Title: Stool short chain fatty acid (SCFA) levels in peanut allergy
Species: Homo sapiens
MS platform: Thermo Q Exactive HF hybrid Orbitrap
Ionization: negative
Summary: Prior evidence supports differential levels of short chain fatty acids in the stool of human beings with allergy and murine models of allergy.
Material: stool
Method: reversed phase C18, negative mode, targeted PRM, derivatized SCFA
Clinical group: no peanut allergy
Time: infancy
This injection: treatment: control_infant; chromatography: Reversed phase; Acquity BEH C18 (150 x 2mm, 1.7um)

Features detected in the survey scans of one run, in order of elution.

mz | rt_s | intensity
346.1049 | 422 | 7.0e3
352.8727 | 422 | 6.3e3
166.9427 | 422 | 6.2e3
181.0088 | 422 | 9.6e3
345.0384 | 422 | 6.4e3
265.0109 | 422 | 6.2e3
326.9891 | 422 | 5.8e3
286.9127 | 423 | 8.6e3
429.8603 | 423 | 6.3e3
341.0895 | 423 | 1.6e4
433.8721 | 423 | 6.6e3
248.9001 | 423 | 5.6e3
166.0139 | 423 | 2.8e4
259.8165 | 423 | 2.7e4
234.0522 | 423 | 2.5e4
264.9348 | 423 | 1.3e4
344.9796 | 423 | 1.1e4
173.0813 | 423 | 1.1e4
211.8306 | 423 | 1.0e4
332.9225 | 423 | 6.3e3
168.9055 | 423 | 6.1e3
212.9107 | 423 | 5.8e3
235.9905 | 424 | 1.6e4
151.0393 | 424 | 1.4e4
296.1447 | 424 | 1.2e4
159.1019 | 424 | 8.7e3
239.1290 | 424 | 7.5e3
285.0172 | 424 | 7.2e3
154.0138 | 424 | 6.0e3
186.9335 | 424 | 5.7e3
209.0665 | 424 | 5.6e3
321.9121 | 424 | 5.5e3
252.0629 | 424 | 6.2e3
184.8968 | 424 | 5.7e3
174.8285 | 424 | 5.6e3
256.8222 | 424 | 6.2e3
237.8976 | 424 | 6.0e3
203.8442 | 425 | 1.6e4
399.9205 | 425 | 8.6e3
275.9065 | 425 | 8.2e3
384.9947 | 425 | 5.7e3
287.0448 | 425 | 3.1e4
223.0283 | 425 | 1.2e4
159.8861 | 425 | 5.6e3
241.0389 | 425 | 1.5e4
293.1260 | 425 | 6.5e3
327.8598 | 425 | 5.7e3
161.9129 | 425 | 5.7e3
226.8977 | 425 | 7.0e3
156.9151 | 425 | 7.0e3
259.8563 | 425 | 5.8e3
277.0158 | 425 | 5.7e3
346.1241 | 426 | 1.2e4
226.9276 | 426 | 8.9e3
191.9310 | 426 | 5.8e3
182.9768 | 426 | 6.8e3
314.8744 | 426 | 6.6e3
292.9093 | 426 | 5.7e3
293.8853 | 427 | 1.6e4
174.9974 | 427 | 7.8e3
424.8190 | 427 | 6.2e3
177.8650 | 427 | 7.2e3
195.9067 | 428 | 5.5e3
222.8992 | 428 | 6.4e3
225.0618 | 428 | 5.8e3
168.9804 | 428 | 6.1e3
163.0394 | 428 | 5.6e3
202.9181 | 428 | 5.5e3
186.9984 | 428 | 5.9e3
235.9904 | 429 | 1.6e4
168.0020 | 429 | 8.7e3
307.9168 | 429 | 7.6e3
207.9842 | 429 | 6.9e3
237.8977 | 429 | 5.8e3
345.0384 | 430 | 6.2e3
361.8729 | 430 | 1.4e4
219.8453 | 430 | 1.3e4
255.8579 | 430 | 8.5e3
233.0046 | 430 | 8.4e3
246.9366 | 430 | 5.7e3
396.1800 | 431 | 6.1e3
172.8315 | 431 | 5.9e3
180.0410 | 431 | 2.3e4
377.0666 | 431 | 1.5e4
387.0954 | 431 | 1.3e4
174.9980 | 431 | 7.8e3
248.9002 | 431 | 7.5e3
379.0637 | 431 | 5.9e3
209.9211 | 431 | 1.8e4
155.8649 | 432 | 9.6e3
409.0775 | 432 | 7.9e3
178.9932 | 432 | 1.4e4
368.1007 | 432 | 8.4e3
168.8356 | 432 | 1.6e4
217.8838 | 432 | 6.1e3
179.0345 | 432 | 5.9e3
160.8413 | 433 | 1.9e4
235.9905 | 433 | 1.5e4
194.8554 | 433 | 6.0e3
218.9886 | 433 | 1.2e4
211.9924 | 433 | 6.8e3
172.9291 | 433 | 5.5e3
212.9107 | 433 | 6.0e3
199.0973 | 433 | 5.6e3
243.0096 | 433 | 7.6e3
265.8903 | 434 | 1.4e4
256.8466 | 434 | 6.0e3
317.9455 | 434 | 5.6e3
285.0171 | 435 | 5.9e3
186.9984 | 435 | 5.8e3
225.9156 | 435 | 1.1e4
235.0036 | 435 | 6.7e3
154.0138 | 435 | 6.1e3
160.9148 | 435 | 5.6e3
235.9906 | 436 | 1.7e4
325.9016 | 436 | 9.9e3
242.8747 | 436 | 5.8e3
154.8977 | 436 | 9.1e3
174.9964 | 436 | 7.9e3
207.9843 | 436 | 7.1e3
174.8285 | 436 | 5.6e3
266.0041 | 436 | 1.6e4
327.8598 | 436 | 7.5e3
214.1447 | 436 | 7.4e3
161.9022 | 436 | 5.6e3
182.0645 | 437 | 1.2e4
321.9041 | 437 | 8.7e3
158.0815 | 437 | 6.9e3
256.9554 | 437 | 6.1e3
239.1289 | 437 | 5.9e3
196.8945 | 437 | 5.6e3
265.0310 | 437 | 5.5e3
174.9258 | 437 | 1.4e4
171.9311 | 437 | 9.8e3
175.0182 | 437 | 6.5e3
337.8895 | 437 | 5.8e3
159.8861 | 437 | 5.5e3
373.0112 | 437 | 5.5e3
187.8732 | 437 | 2.0e4
190.9931 | 437 | 7.3e3
252.9953 | 437 | 7.1e3
219.8625 | 438 | 1.8e4
356.1107 | 438 | 1.2e4
320.8913 | 438 | 9.6e3
207.8779 | 438 | 8.4e3
218.9823 | 438 | 7.5e3
359.9714 | 438 | 7.5e3
277.9954 | 438 | 6.9e3
317.9517 | 438 | 5.9e3
196.9408 | 438 | 5.8e3
478.9889 | 438 | 3.0e4
368.0037 | 438 | 2.2e4
364.0558 | 438 | 2.1e4
234.9343 | 438 | 9.1e3
281.0258 | 438 | 8.3e3
292.9093 | 438 | 6.4e3
488.8294 | 438 | 6.1e3
413.0262 | 438 | 5.8e3
236.8779 | 438 | 5.6e3
392.9407 | 438 | 2.2e4
191.0458 | 438 | 1.9e4
400.9726 | 438 | 1.4e4
369.9994 | 438 | 1.2e4
236.7589 | 438 | 1.1e4
368.8902 | 438 | 1.1e4
252.0993 | 438 | 9.7e3
248.9994 | 438 | 7.4e3
162.9981 | 438 | 7.1e3
322.9977 | 438 | 6.5e3
250.0836 | 438 | 6.4e3
402.9697 | 438 | 5.8e3
215.0132 | 438 | 5.5e3
411.0014 | 438 | 3.0e4
366.9646 | 438 | 2.8e4
192.9890 | 438 | 2.4e4
209.9210 | 438 | 1.8e4
357.9752 | 438 | 1.7e4
200.9192 | 438 | 8.9e3
182.9768 | 438 | 8.6e3
216.0413 | 438 | 6.3e3
202.9181 | 438 | 6.2e3
332.9225 | 438 | 5.7e3
390.9439 | 439 | 3.2e4
230.7664 | 439 | 3.0e4
365.9756 | 439 | 2.8e4
179.0457 | 439 | 2.4e4
300.9026 | 439 | 1.4e4
372.9982 | 439 | 1.3e4
221.9028 | 439 | 1.2e4
402.0537 | 439 | 8.9e3
211.9181 | 439 | 8.8e3
394.1010 | 439 | 8.5e3
168.9055 | 439 | 7.6e3
176.8168 | 439 | 2.2e4
335.0695 | 439 | 2.1e4
350.1111 | 439 | 2.0e4
303.0525 | 439 | 1.1e4
186.9983 | 439 | 1.1e4
259.9341 | 439 | 8.6e3
233.0021 | 439 | 8.5e3
